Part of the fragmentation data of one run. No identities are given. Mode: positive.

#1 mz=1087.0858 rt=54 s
[924.000,16.8]
[923.003,21.1]
[922.010,100.0]
[853.263,8.6]
[752.121,9.7]
[584.117,8.6]
[188.067,5.3]
[166.083,17.3]
[120.078,6.5]
[62.084,8.6]

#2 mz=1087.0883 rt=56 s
[923.022,20.4]
[922.122,7.0]
[922.010,100.0]
[306.078,5.0]
[188.071,12.3]
[167.092,8.4]
[166.083,6.7]
[152.064,5.4]

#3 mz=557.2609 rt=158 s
[430.228,18.9]
[342.165,21.9]
[280.135,33.6]
[279.134,98.9]
[262.111,24.9]
[245.114,23.5]
[223.147,21.2]
[213.093,26.0]
[213.051,20.1]
[212.104,21.0]
[205.097,21.2]
[199.104,21.7]
[188.072,68.3]
[186.125,25.3]
[137.079,23.5]
[136.076,100.0]
[119.049,26.2]
[116.071,93.8]

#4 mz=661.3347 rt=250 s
[661.331,29.4]
[659.413,24.2]
[583.321,16.8]
[418.220,15.6]
[417.213,100.0]
[321.171,19.0]
[320.157,24.7]
[263.138,49.9]
[247.109,15.2]
[245.127,31.7]
[229.153,18.2]
[227.104,19.4]
[217.133,40.2]
[200.146,16.9]
[197.131,15.8]
[183.151,14.3]
[155.084,16.1]
[136.079,17.2]

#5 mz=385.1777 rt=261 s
[385.178,100.0]
[352.190,9.8]
[351.144,9.8]
[347.172,12.0]
[328.142,10.2]
[321.088,11.1]
[311.109,10.1]
[279.308,9.8]
[265.159,10.5]
[255.116,13.6]
[226.015,10.7]
[225.048,10.1]
[192.123,9.9]
[168.052,10.5]
[167.998,10.7]
[141.070,9.9]
[126.035,16.5]
[120.085,10.5]

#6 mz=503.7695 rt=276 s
[503.767,29.9]
[482.257,32.3]
[481.753,100.0]
[454.242,14.4]
[447.726,28.9]
[447.225,17.2]
[426.214,22.0]
[425.717,44.8]
[425.214,91.7]
[402.705,19.8]
[360.188,16.7]
[351.681,34.0]
[297.130,15.6]
[263.144,21.0]
[229.155,21.5]
[184.080,14.4]
[120.081,48.8]
[103.059,13.9]

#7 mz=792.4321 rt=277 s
[744.785,7.3]
[724.767,7.8]
[658.363,10.3]
[628.826,8.4]
[584.322,8.7]
[583.326,20.9]
[567.153,8.4]
[506.145,7.6]
[504.268,8.0]
[496.315,8.8]
[472.242,9.3]
[345.180,25.1]
[344.182,100.0]
[344.071,7.3]
[326.169,19.6]
[244.132,9.4]
[228.117,8.9]
[227.102,18.0]

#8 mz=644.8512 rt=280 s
[585.325,11.5]
[584.326,16.2]
[583.317,58.5]
[582.322,9.0]
[472.234,9.4]
[457.274,9.5]
[455.267,13.3]
[345.184,25.6]
[344.181,100.0]
[342.180,13.6]
[247.133,8.7]
[241.153,15.5]
[227.103,36.0]
[213.159,10.3]
[199.108,19.6]
[171.150,12.8]
[136.078,9.6]
[114.091,9.2]

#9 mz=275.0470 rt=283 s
[179.081,7.9]
[169.016,8.3]
[168.921,8.2]
[159.113,9.6]
[145.050,16.9]
[144.069,9.4]
[144.044,100.0]
[143.017,11.2]
[132.044,10.3]
[131.006,10.1]
[117.068,8.3]
[116.051,17.9]
[106.071,8.6]
[103.054,7.7]
[103.010,7.9]
[90.042,8.4]
[89.037,8.6]
[77.040,10.5]

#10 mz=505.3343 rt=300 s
[505.337,100.0]
[478.200,9.3]
[410.212,9.3]
[359.261,9.2]
[357.218,10.1]
[349.996,11.4]
[267.993,11.0]
[247.144,10.8]
[208.063,9.6]
[184.085,8.9]
[151.017,9.0]
[136.072,9.2]
[131.003,15.4]
[130.087,9.9]
[129.100,11.7]
[120.081,10.1]
[118.097,8.6]
[108.975,9.5]

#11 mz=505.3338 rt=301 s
[505.336,100.0]
[459.238,9.8]
[442.247,10.1]
[435.936,9.6]
[295.144,8.9]
[272.036,8.7]
[271.034,8.7]
[268.009,9.9]
[244.128,8.7]
[238.999,10.1]
[225.098,8.7]
[206.783,8.6]
[189.024,10.1]
[170.197,8.6]
[148.065,8.7]
[144.985,9.0]
[129.102,8.6]
[126.062,10.7]

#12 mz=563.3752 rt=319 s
[563.376,100.0]
[434.933,9.4]
[403.105,6.9]
[378.066,7.4]
[346.009,7.3]
[341.160,6.7]
[284.149,6.7]
[273.162,8.3]
[273.126,7.8]
[255.111,8.8]
[244.138,8.6]
[208.121,7.2]
[204.924,9.5]
[193.998,7.6]
[140.068,7.6]
[136.929,6.8]
[109.027,7.3]
[105.107,7.3]

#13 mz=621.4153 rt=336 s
[621.420,100.0]
[618.663,12.7]
[448.166,9.9]
[421.018,9.5]
[413.262,11.5]
[400.173,8.3]
[396.997,7.7]
[379.176,8.8]
[354.930,7.8]
[334.143,7.8]
[311.204,7.9]
[241.814,9.4]
[234.156,10.6]
[195.894,9.0]
[185.096,7.7]
[166.091,8.1]
[155.072,7.6]
[131.004,12.8]

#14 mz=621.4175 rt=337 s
[621.419,100.0]
[527.025,7.6]
[503.309,7.8]
[491.194,7.6]
[467.093,7.9]
[447.043,7.8]
[438.214,7.6]
[431.866,8.1]
[413.274,7.9]
[413.064,8.2]
[404.051,7.8]
[403.931,8.4]
[348.989,8.4]
[310.229,8.9]
[176.130,7.6]
[116.072,9.4]
[115.034,7.3]
[102.956,7.8]

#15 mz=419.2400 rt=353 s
[419.239,100.0]
[417.256,12.2]
[332.902,17.6]
[315.108,14.9]
[289.083,14.9]
[275.075,14.3]
[273.179,13.4]
[255.013,15.4]
[226.057,13.6]
[205.118,13.8]
[191.971,16.3]
[161.997,14.0]
[158.940,12.5]
[151.907,14.3]
[149.020,11.8]
[143.958,14.3]
[136.058,12.9]
[135.069,13.6]

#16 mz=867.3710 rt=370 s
[473.292,2.1]
[456.166,3.5]
[455.166,13.2]
[454.171,24.8]
[453.168,100.0]

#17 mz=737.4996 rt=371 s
[737.499,100.0]
[734.847,11.9]
[575.563,14.9]
[568.896,15.3]
[521.107,13.1]
[464.922,15.5]
[439.480,13.1]
[438.191,12.2]
[437.195,58.8]
[372.701,14.2]
[325.318,12.2]
[324.314,13.7]
[239.141,14.4]
[189.125,16.7]
[174.212,17.6]
[174.010,17.3]
[171.021,14.0]
[86.102,12.8]

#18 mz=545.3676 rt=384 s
[545.364,100.0]
[519.551,9.3]
[507.236,8.7]
[485.220,8.2]
[420.833,9.0]
[419.960,10.3]
[411.292,8.0]
[393.034,7.9]
[376.020,10.7]
[373.922,11.5]
[346.102,8.3]
[314.861,7.9]
[287.992,8.2]
[253.045,8.5]
[235.268,11.1]
[211.094,9.5]
[82.944,9.0]
[81.073,12.2]

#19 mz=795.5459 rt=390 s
[795.549,100.0]
[791.602,11.4]
[769.118,11.6]
[735.338,11.6]
[703.012,10.0]
[644.082,13.6]
[632.951,12.4]
[516.588,11.0]
[374.865,13.6]
[308.098,13.2]
[291.210,15.4]
[258.933,9.6]
[244.138,12.0]
[216.916,14.6]
[153.145,10.8]
[152.005,10.8]
[151.005,10.2]
[122.917,13.4]

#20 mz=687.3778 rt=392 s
[596.334,3.2]
[595.321,11.3]
[550.503,6.9]
[413.257,3.6]
[411.201,5.0]
[410.193,23.6]
[409.190,100.0]
[371.180,3.7]
[354.166,5.2]
[353.163,20.3]
[352.164,3.4]
[336.157,8.9]
[335.156,18.4]
[321.136,3.3]
[317.141,6.6]
[316.185,3.7]
[172.122,3.3]
[87.904,3.6]

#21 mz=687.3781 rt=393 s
[596.346,4.4]
[595.325,6.2]
[523.437,4.0]
[501.002,3.9]
[411.196,8.9]
[410.196,29.0]
[409.778,4.9]
[409.191,100.0]
[385.016,4.3]
[377.081,4.0]
[354.165,6.9]
[353.165,7.8]
[352.910,4.4]
[336.156,9.7]
[335.152,29.4]
[326.164,4.1]
[317.143,4.3]
[285.186,4.6]

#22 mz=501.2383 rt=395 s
[461.329,8.6]
[409.189,56.5]
[354.167,13.0]
[353.165,55.2]
[338.215,8.9]
[336.160,26.4]
[335.153,100.0]
[327.081,8.3]
[323.145,8.9]
[317.149,11.4]
[313.773,8.3]
[296.988,11.4]
[291.016,8.0]
[213.867,9.2]
[208.012,8.1]
[185.101,9.1]
[126.862,12.0]
[92.084,12.8]

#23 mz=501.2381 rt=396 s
[410.190,15.6]
[409.191,54.0]
[354.165,28.5]
[353.165,53.5]
[338.921,11.9]
[336.153,18.2]
[335.155,100.0]
[331.170,13.8]
[323.184,12.3]
[318.150,24.4]
[317.143,17.7]
[223.114,11.5]
[164.935,11.4]
[145.084,11.0]
[133.007,11.4]
[120.079,11.4]
[114.021,10.8]
[109.102,11.4]

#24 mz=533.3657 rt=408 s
[533.365,100.0]
[531.235,10.2]
[497.014,10.2]
[423.169,10.6]
[408.158,10.4]
[402.882,10.6]
[398.866,12.7]
[388.245,11.4]
[368.911,11.4]
[329.213,11.2]
[283.179,11.2]
[260.111,11.9]
[259.137,9.8]
[211.956,12.1]
[151.061,10.8]
[138.139,11.9]
[131.004,9.8]
[84.085,10.8]

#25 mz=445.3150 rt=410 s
[445.313,100.0]
[437.674,12.3]
[371.148,12.6]
[333.040,11.4]
[286.140,11.4]
[280.163,11.6]
[274.103,19.4]
[269.026,15.4]
[223.055,15.2]
[221.076,12.6]
[202.091,16.1]
[179.060,11.1]
[165.127,14.0]
[154.943,15.4]
[142.073,12.3]
[138.969,12.3]
[113.992,14.5]
[96.079,13.5]

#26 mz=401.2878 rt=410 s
[401.290,100.0]
[373.204,14.7]
[328.866,14.2]
[305.031,15.0]
[300.056,14.4]
[296.298,19.0]
[243.921,16.0]
[242.129,20.1]
[227.989,16.3]
[225.042,17.9]
[209.008,13.9]
[207.170,14.2]
[206.036,20.1]
[202.111,15.5]
[200.949,15.0]
[191.820,15.0]
[177.023,16.0]
[168.119,18.2]

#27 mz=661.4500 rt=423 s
[661.449,100.0]
[525.053,14.0]
[521.311,10.9]
[495.263,15.3]
[467.162,14.4]
[432.800,11.2]
[388.143,11.9]
[336.940,11.2]
[320.847,14.4]
[295.236,14.9]
[290.942,11.9]
[259.191,14.2]
[211.108,10.9]
[162.048,10.7]
[152.859,12.1]
[131.002,11.9]
[129.118,17.4]
[120.083,15.1]

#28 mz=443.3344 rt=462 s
[443.337,100.0]
[385.293,11.8]
[385.176,12.0]
[340.316,12.7]
[323.020,12.0]
[316.950,14.1]
[278.979,15.5]
[238.008,11.3]
[236.126,15.3]
[211.022,14.6]
[186.046,13.9]
[184.123,14.1]
[181.123,13.0]
[165.093,37.0]
[125.022,13.7]
[102.092,12.7]
[84.086,13.7]
[81.073,11.8]

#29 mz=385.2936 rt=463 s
[385.293,100.0]
[383.447,5.9]
[383.248,6.4]
[368.327,5.2]
[355.886,5.9]
[341.212,8.0]
[325.340,5.1]
[324.327,26.0]
[288.222,6.6]
[286.187,7.9]
[285.109,4.8]
[273.015,5.4]
[258.054,9.4]
[212.874,4.7]
[186.953,4.8]
[150.978,6.4]
[131.002,4.8]
[109.100,6.6]

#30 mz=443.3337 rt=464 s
[443.332,100.0]
[441.367,10.5]
[425.319,9.3]
[385.282,10.7]
[341.319,8.5]
[269.110,9.9]
[267.021,10.7]
[245.024,10.1]
[243.093,10.9]
[209.115,10.3]
[179.106,9.3]
[165.089,23.6]
[164.930,9.7]
[150.139,12.9]
[149.013,9.3]
[138.080,10.9]
[131.007,12.3]
[93.068,10.7]

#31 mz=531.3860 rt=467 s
[531.390,100.0]
[474.283,15.4]
[459.861,10.9]
[395.775,11.2]
[366.198,11.6]
[365.188,10.5]
[357.237,9.7]
[344.255,12.8]
[312.995,9.3]
[312.942,13.9]
[307.156,9.5]
[278.996,14.9]
[258.814,9.9]
[226.931,12.2]
[204.984,13.5]
[151.012,12.6]
[142.994,13.7]
[109.104,14.7]

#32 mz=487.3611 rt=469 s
[487.362,100.0]
[445.683,9.2]
[445.288,9.0]
[424.844,9.8]
[423.096,9.8]
[356.989,8.8]
[341.058,9.5]
[318.222,8.8]
[242.037,8.8]
[237.083,10.7]
[210.113,10.2]
[196.863,9.8]
[176.074,9.3]
[175.061,8.6]
[173.084,9.5]
[172.987,8.5]
[171.101,13.5]
[140.064,9.5]

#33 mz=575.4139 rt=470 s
[575.414,100.0]
[573.339,10.3]
[573.291,19.3]
[532.120,12.6]
[514.250,12.0]
[462.277,10.7]
[461.145,9.2]
[455.311,11.3]
[445.020,13.1]
[379.163,11.8]
[345.929,13.1]
[344.116,9.6]
[281.972,9.2]
[271.175,11.3]
[239.092,16.1]
[220.999,11.1]
[155.107,13.9]
[109.034,9.4]

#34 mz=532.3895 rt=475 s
[532.386,100.0]
[434.701,32.4]
[376.248,32.4]
[376.205,32.4]
[349.123,30.8]
[343.227,31.4]
[335.234,34.1]
[295.128,30.3]
[280.955,36.8]
[204.148,31.4]
[202.097,29.7]
[157.123,68.7]
[136.079,43.3]
[135.003,30.8]
[115.079,49.2]
[108.085,52.4]
[107.079,43.8]
[87.048,40.5]

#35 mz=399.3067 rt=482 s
[399.307,100.0]
[397.235,7.7]
[366.426,10.4]
[356.201,12.6]
[355.207,14.5]
[258.833,9.4]
[252.265,12.6]
[220.972,14.5]
[214.921,12.8]
[188.017,13.3]
[181.098,8.9]
[177.015,8.5]
[164.925,10.9]
[161.130,8.5]
[149.059,12.8]
[116.062,8.9]
[105.068,18.6]
[67.062,6.0]

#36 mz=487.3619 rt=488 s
[487.360,100.0]
[485.297,11.1]
[485.103,7.8]
[395.206,11.1]
[378.190,8.6]
[371.160,8.0]
[365.274,9.3]
[338.197,9.9]
[331.844,7.8]
[322.299,8.2]
[265.101,12.8]
[249.111,9.5]
[240.860,8.6]
[236.126,8.9]
[221.085,9.3]
[176.968,7.0]
[150.929,12.5]
[140.959,9.1]

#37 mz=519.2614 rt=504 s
[519.262,100.0]
[517.363,13.9]
[516.370,14.7]
[515.324,19.7]
[476.117,12.7]
[371.187,13.5]
[363.176,17.1]
[350.186,12.7]
[301.210,13.0]
[282.173,16.6]
[251.040,15.4]
[242.278,14.9]
[234.157,12.5]
[196.025,12.7]
[176.044,13.9]
[166.084,13.9]
[135.086,15.4]
[89.009,16.3]

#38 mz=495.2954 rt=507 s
[495.293,100.0]
[493.264,20.9]
[441.216,35.3]
[435.270,26.8]
[347.769,17.9]
[308.117,27.1]
[307.112,17.7]
[269.062,21.5]
[251.049,32.6]
[239.132,19.1]
[197.123,17.7]
[185.084,52.6]
[183.069,28.5]
[179.119,19.7]
[168.029,18.2]
[146.005,24.4]
[139.075,30.3]
[121.062,18.8]

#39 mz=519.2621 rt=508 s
[519.262,100.0]
[516.376,7.5]
[471.258,6.7]
[408.182,6.8]
[405.235,6.8]
[363.167,12.4]
[345.221,6.8]
[318.204,6.4]
[309.121,8.2]
[307.115,7.7]
[269.133,6.7]
[257.030,6.9]
[251.050,9.6]
[229.131,6.3]
[207.101,6.3]
[195.066,7.2]
[159.078,7.0]
[130.970,6.9]

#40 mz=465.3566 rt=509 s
[465.355,100.0]
[368.359,1.8]
[354.232,1.9]
[353.233,13.1]
[353.126,2.2]
[350.283,2.0]
[311.293,2.0]
[302.167,2.0]
[294.691,1.7]
[270.871,2.0]
[259.262,1.7]
[226.048,1.8]
[220.090,1.9]
[140.071,1.9]
[131.002,2.4]
[118.967,1.6]
[89.058,1.8]
[54.009,1.5]

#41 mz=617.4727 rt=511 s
[509.389,10.7]
[444.198,8.3]
[355.264,9.2]
[353.261,13.4]
[333.083,9.2]
[314.273,8.9]
[310.135,9.5]
[288.205,16.1]
[287.195,100.0]
[242.845,10.4]
[229.146,8.1]
[209.086,10.1]
[178.117,9.6]
[176.065,10.1]
[175.038,8.1]
[132.099,9.9]
[121.070,8.4]
[95.084,8.7]

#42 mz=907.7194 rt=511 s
[639.148,6.4]
[603.548,6.0]
[505.117,6.2]
[491.340,6.0]
[466.357,30.8]
[465.446,6.2]
[465.356,100.0]
[460.079,7.1]
[459.222,6.3]
[445.288,7.6]
[442.223,6.8]
[401.749,8.4]
[281.155,6.3]
[261.180,6.4]
[252.158,5.9]
[247.126,8.7]
[162.088,6.6]
[61.003,7.1]

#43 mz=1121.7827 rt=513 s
[681.440,4.0]
[681.425,8.4]
[680.504,2.9]
[680.422,16.8]
[679.514,4.9]
[679.419,56.2]
[467.455,2.5]
[467.366,7.7]
[466.359,27.5]
[465.454,3.5]
[465.357,100.0]
[462.313,2.7]
[405.115,2.7]
[265.966,2.8]
[251.221,2.8]
[246.111,2.5]
[246.027,2.5]
[131.098,2.7]

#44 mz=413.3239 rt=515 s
[413.323,100.0]
[380.307,5.7]
[368.193,5.1]
[367.408,4.3]
[360.328,4.8]
[357.154,5.1]
[339.023,5.8]
[327.073,7.7]
[287.193,4.9]
[279.201,4.7]
[233.035,4.4]
[158.109,4.9]
[153.057,12.2]
[137.022,4.9]
[133.067,6.0]
[131.063,5.9]
[120.084,12.2]
[119.084,6.7]

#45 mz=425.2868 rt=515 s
[425.290,100.0]
[388.198,7.7]
[381.203,6.7]
[369.132,5.9]
[364.233,5.5]
[354.949,7.2]
[246.099,5.6]
[245.133,7.3]
[219.173,5.6]
[207.058,5.3]
[197.084,6.2]
[192.001,5.6]
[188.033,5.6]
[167.136,5.9]
[161.060,6.8]
[115.040,11.0]
[112.075,7.2]
[101.056,6.2]

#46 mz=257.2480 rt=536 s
[200.109,9.1]
[189.071,10.8]
[188.877,17.2]
[188.107,13.8]
[188.071,25.7]
[187.064,9.8]
[186.054,22.3]
[176.071,22.1]
[175.062,100.0]
[174.058,8.7]
[160.037,8.5]
[147.070,40.9]
[146.058,8.7]
[133.051,7.9]
[130.065,10.8]
[121.022,9.6]
[118.066,11.7]
[56.922,10.0]

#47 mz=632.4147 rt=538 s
[632.415,100.0]
[630.404,13.6]
[629.406,13.0]
[577.406,8.5]
[575.418,9.6]
[575.361,9.5]
[573.394,15.1]
[572.394,14.1]
[523.257,12.1]
[520.287,22.9]
[463.237,9.0]
[461.260,11.9]
[460.269,24.5]
[307.191,9.5]
[301.215,19.9]
[295.114,8.6]
[252.094,9.9]
[244.140,8.5]

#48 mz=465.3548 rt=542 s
[465.355,100.0]
[421.281,3.7]
[401.386,4.1]
[353.232,11.9]
[284.196,3.7]
[278.141,4.8]
[264.202,4.3]
[250.140,6.2]
[247.168,4.4]
[234.139,4.8]
[209.114,6.3]
[190.119,6.0]
[163.115,4.1]
[163.072,4.3]
[156.101,4.3]
[149.094,3.7]
[148.114,4.6]
[70.079,4.1]

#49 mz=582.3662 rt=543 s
[582.360,100.0]
[580.405,35.8]
[580.341,33.7]
[546.215,43.8]
[522.401,61.5]
[521.391,80.8]
[429.836,34.8]
[423.302,37.4]
[409.270,49.7]
[368.355,55.6]
[368.323,33.2]
[367.229,52.4]
[334.176,34.8]
[327.223,36.9]
[307.206,50.2]
[281.145,36.9]
[261.160,35.3]
[123.120,34.8]

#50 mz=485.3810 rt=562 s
[485.379,100.0]
[462.388,10.7]
[460.364,8.9]
[459.358,9.5]
[450.247,11.2]
[447.346,4.7]
[447.278,10.1]
[445.825,9.9]
[439.276,5.3]
[400.300,12.0]
[312.974,5.9]
[255.051,8.7]
[197.176,8.5]
[184.890,17.4]
[182.140,10.5]
[175.045,9.3]
[173.049,11.4]
[151.063,7.7]

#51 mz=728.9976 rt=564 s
[728.994,21.2]
[727.456,5.9]
[726.013,7.8]
[687.434,5.5]
[686.438,100.0]
[685.432,93.1]
[682.879,5.5]
[636.420,5.6]
[601.462,5.3]
[592.535,8.6]
[591.532,10.9]
[590.526,9.4]
[589.520,15.0]
[244.167,7.2]
[215.146,12.1]
[189.073,5.9]
[186.120,9.2]
[184.074,22.4]

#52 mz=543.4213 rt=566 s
[543.416,100.0]
[540.782,15.0]
[486.976,12.5]
[482.376,25.6]
[479.212,13.7]
[406.295,13.7]
[370.256,13.7]
[353.324,12.7]
[331.260,16.7]
[259.143,13.7]
[258.137,27.7]
[240.128,13.7]
[225.071,11.9]
[185.084,13.3]
[184.064,12.7]
[183.067,28.5]
[122.965,13.3]
[110.062,20.8]

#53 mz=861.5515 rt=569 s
[844.412,17.7]
[819.385,16.2]
[736.471,17.4]
[731.417,23.9]
[693.365,15.7]
[619.288,17.2]
[581.243,33.2]
[564.233,22.0]
[563.231,24.6]
[528.305,30.8]
[527.300,100.0]
[472.244,46.5]
[471.322,21.2]
[471.292,21.5]
[471.238,73.7]
[416.182,17.4]
[415.178,79.2]
[199.130,42.0]

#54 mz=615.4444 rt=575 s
[615.445,100.0]
[612.375,13.9]
[598.207,11.5]
[590.419,11.7]
[476.303,13.7]
[456.287,14.1]
[410.334,12.3]
[382.223,15.1]
[355.189,12.1]
[309.890,11.7]
[293.150,10.8]
[256.186,11.0]
[240.123,12.7]
[127.037,11.9]
[117.092,13.5]
[103.037,11.7]
[101.069,11.7]
[87.047,15.1]

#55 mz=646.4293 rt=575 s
[646.428,100.0]
[644.420,16.5]
[590.436,7.8]
[590.366,11.1]
[587.401,9.0]
[586.416,22.9]
[534.306,7.8]
[477.246,7.9]
[474.284,18.2]
[446.719,7.9]
[362.164,10.6]
[281.158,16.5]
[280.151,11.2]
[262.145,11.5]
[244.163,8.4]
[234.146,23.5]
[213.112,7.8]
[144.139,8.2]

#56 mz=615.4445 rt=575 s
[615.443,100.0]
[613.324,12.9]
[611.907,16.2]
[529.847,12.2]
[438.290,13.1]
[438.064,12.2]
[396.277,15.0]
[341.777,14.6]
[331.217,12.4]
[294.281,12.6]
[264.118,13.6]
[239.089,12.9]
[213.173,12.9]
[207.090,15.0]
[200.120,15.5]
[128.038,13.6]
[90.094,15.5]
[83.049,12.6]

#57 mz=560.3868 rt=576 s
[560.390,100.0]
[515.322,19.4]
[503.356,20.0]
[459.256,19.2]
[448.264,50.7]
[441.318,15.2]
[403.206,35.2]
[401.183,13.3]
[338.142,13.3]
[309.210,18.9]
[282.824,16.0]
[233.148,15.6]
[195.065,14.1]
[194.125,15.4]
[193.122,16.2]
[182.130,14.9]
[178.090,13.7]
[177.088,51.6]

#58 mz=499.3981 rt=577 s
[499.398,100.0]
[497.364,9.4]
[479.414,7.4]
[457.293,8.6]
[429.251,7.7]
[396.835,7.7]
[373.004,8.9]
[361.786,8.0]
[327.846,6.4]
[274.103,6.9]
[239.095,6.4]
[239.043,10.0]
[207.190,7.1]
[200.869,6.8]
[195.063,9.6]
[193.121,8.2]
[184.886,7.5]
[107.052,7.1]

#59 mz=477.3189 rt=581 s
[477.319,100.0]
[475.315,9.2]
[429.275,9.5]
[366.200,18.0]
[365.190,28.5]
[323.184,9.8]
[306.170,10.7]
[253.064,10.2]
[251.044,10.2]
[225.045,14.0]
[206.121,10.7]
[191.033,9.7]
[182.119,9.7]
[181.082,10.0]
[178.162,9.8]
[155.143,12.5]
[135.051,9.8]
[117.073,9.0]

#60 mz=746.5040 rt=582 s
[746.500,77.6]
[686.475,45.4]
[685.472,100.0]
[663.490,63.5]
[607.388,27.4]
[605.538,22.6]
[604.542,25.1]
[603.532,19.8]
[563.383,18.3]
[551.356,18.8]
[379.216,23.9]
[335.270,18.0]
[278.134,26.1]
[229.191,17.3]
[191.129,17.3]
[117.093,28.9]
[115.079,25.9]
[101.074,18.5]

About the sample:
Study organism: Homo sapiens
Mass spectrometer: maXis
Preparation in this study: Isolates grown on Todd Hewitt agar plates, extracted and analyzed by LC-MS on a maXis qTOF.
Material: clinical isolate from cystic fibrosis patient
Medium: Todd Hewitt agar
Data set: CF Strains Todd Hewitt Agar
